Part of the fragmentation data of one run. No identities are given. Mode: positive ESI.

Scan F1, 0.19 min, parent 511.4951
strong (>30%): 44.924 49.973 57.064 71.080 83.940 89.055 92.896 101.057 102.887 106.085 110.888 111.038 113.127 119.094 129.048 132.079 136.054 164.908 177.098 181.166 191.820 193.233 227.812 269.178 271.086 273.953 283.303 294.932

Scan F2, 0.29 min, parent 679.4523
strong (>30%): 73.021 84.914 89.058 133.079 150.025 153.984 155.062 163.797 172.171 188.155 196.061 259.115 277.697 277.882 279.719 291.318 303.768 322.890 327.123 330.374 374.057 397.206 410.245 430.426 431.882 511.219 567.284 679.447

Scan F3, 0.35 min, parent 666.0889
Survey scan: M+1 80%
strong (>30%): 117.081 129.855 129.958 132.097 136.054 141.068 155.947 160.118 166.020 172.033 177.109 182.944 305.927 311.289 320.010 322.095 328.996 388.986 406.984 493.983 501.017 509.016 509.999 514.050 564.853 598.843 609.381 652.779

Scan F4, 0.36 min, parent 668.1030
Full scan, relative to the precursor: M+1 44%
strong (>30%): 390.971 516.031
medium (5-30%): 147.965 156.037 170.207 172.965 212.129 255.859 279.719 284.899 293.077 311.368 361.980 364.887 367.986 374.827 374.966 376.988 382.017 391.972 408.999 495.978 502.017 503.025 510.993 555.974 650.032 651.043

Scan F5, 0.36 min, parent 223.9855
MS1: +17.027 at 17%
strong (>30%): 40.061 59.044 81.012 84.998 86.888 90.995 92.049 93.859 121.903 125.036 148.109 149.020 150.000 153.918 155.884 158.948 165.058 167.990 169.925 171.920 172.042 173.107 175.823 181.187 207.142 221.851 222.079 222.188

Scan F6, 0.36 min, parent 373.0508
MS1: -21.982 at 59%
strong (>30%): 123.059
medium (5-30%): 80.050 223.987

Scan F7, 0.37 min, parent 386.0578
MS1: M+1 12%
strong (>30%): 136.067

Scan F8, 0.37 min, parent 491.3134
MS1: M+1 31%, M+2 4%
strong (>30%): 379.174 435.242
medium (5-30%): 57.073 83.086 136.070 149.106 169.121 170.882 177.182 205.159 231.095 240.164 240.726 266.721 267.052 271.118 294.986 323.120 342.916 369.222 378.028 380.185 386.027 386.298 446.948 467.695 473.295 473.980

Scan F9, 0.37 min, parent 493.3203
strong (>30%): 81.070 121.107 149.101 150.105 323.112 379.191 380.187 381.194 410.327 420.244 435.233 436.257 437.249
medium (5-30%): 171.883 177.861 179.115 199.078 200.056 205.165 208.206 218.039 221.006 227.058 235.080 257.038 268.825 275.719 292.801

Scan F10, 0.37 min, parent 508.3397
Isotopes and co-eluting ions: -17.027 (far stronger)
strong (>30%): 435.239 491.310
medium (5-30%): 129.018 136.155 141.028 149.096 177.109 196.048 205.157 215.872 225.262 227.086 231.023 244.212 250.091 257.229 258.296 262.184 271.199 273.119 273.979 280.842 291.713 292.095 292.347 305.189 323.130 379.188

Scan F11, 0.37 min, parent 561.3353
strong (>30%): 122.029 161.091 165.079 192.834 195.809 211.940 212.204 222.214 255.798 288.995 289.705 292.864 294.960 308.718 309.679 310.211 311.224 313.265 318.691 324.898 391.920 396.877 437.346 446.962 473.968 474.969 489.312 534.328

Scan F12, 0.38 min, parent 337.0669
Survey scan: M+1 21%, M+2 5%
strong (>30%): 255.066
medium (5-30%): 87.051 137.056 182.069 256.077 257.083 271.053 273.077
weak (<5%): 154.078 245.084

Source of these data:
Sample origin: Homo sapiens
MS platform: ABI Sciex 6600 TripleTOF
Genotype: wild type
Material: breast cancer cells
Strain: MCF-7
Sample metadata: chromatography: Reversed phase; ACQUITY UPLC BEH Amide (100 x 2.1mm,1.7um)
Data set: Untargeted metabolomic profile in control and YEATS4 knockdown MCF-7 cells
Repository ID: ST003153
